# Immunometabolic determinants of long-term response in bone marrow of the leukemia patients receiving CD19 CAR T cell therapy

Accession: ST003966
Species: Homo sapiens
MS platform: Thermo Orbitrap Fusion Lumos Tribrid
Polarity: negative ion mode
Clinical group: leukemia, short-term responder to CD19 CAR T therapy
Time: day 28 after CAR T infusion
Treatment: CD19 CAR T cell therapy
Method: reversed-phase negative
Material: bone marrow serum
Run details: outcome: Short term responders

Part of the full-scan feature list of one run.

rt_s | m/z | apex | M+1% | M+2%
479 | 259.001 | 1.3e6 | 7 | -
479 | 228.991 | 1.3e6 | - | -
479 | 211.098 | 6.4e5 | - | -
479 | 231.006 | 5.1e5 | - | -
479 | 261.153 | 2.6e5 | - | -
479 | 237.035 | 3.2e5 | - | -
479 | 411.239 | 2.8e5 | - | -
480 | 505.208 | 2.2e5 | - | -
480 | 253.135 | 7.3e5 | - | -
480 | 562.139 | 5.0e5 | - | -
480 | 583.313 | 4.3e5 | - | -
481 | 176.998 | 5.4e5 | - | -
481 | 208.984 | 5.0e5 | - | -
481 | 333.207 | 4.4e5 | - | -
481 | 216.993 | 2.0e5 | - | -
482 | 313.120 | 5.1e5 | - | -
482 | 387.185 | 2.5e5 | - | -
482 | 674.322 | 2.0e5 | - | -
482 | 527.286 | 2.0e5 | - | -
482 | 299.093 | 2.8e5 | - | -
483 | 403.140 | 4.9e5 | - | -
483 | 242.997 | 4.6e5 | - | -
483 | 413.164 | 3.4e5 | - | -
483 | 215.129 | 1.2e6 | - | -
483 | 553.229 | 3.2e5 | - | -
484 | 217.018 | 1.1e6 | 8 | -
485 | 500.136 | 2.5e5 | - | -
485 | 515.286 | 2.2e5 | - | -
485 | 481.208 | 2.1e5 | - | -
486 | 525.271 | 1.2e6 | 28 | -
486 | 775.679 | 1.0e6 | - | -
486 | 465.250 | 2.4e5 | - | -
486 | 583.313 | 2.1e5 | - | -
487 | 606.329 | 1.2e6 | 36 | -
487 | 223.098 | 4.5e5 | - | -
487 | 514.284 | 2.5e5 | - | -
487 | 255.114 | 4.0e5 | - | -
487 | 523.219 | 3.6e5 | - | -
488 | 313.120 | 5.7e5 | - | -
488 | 159.103 | 5.4e5 | - | -
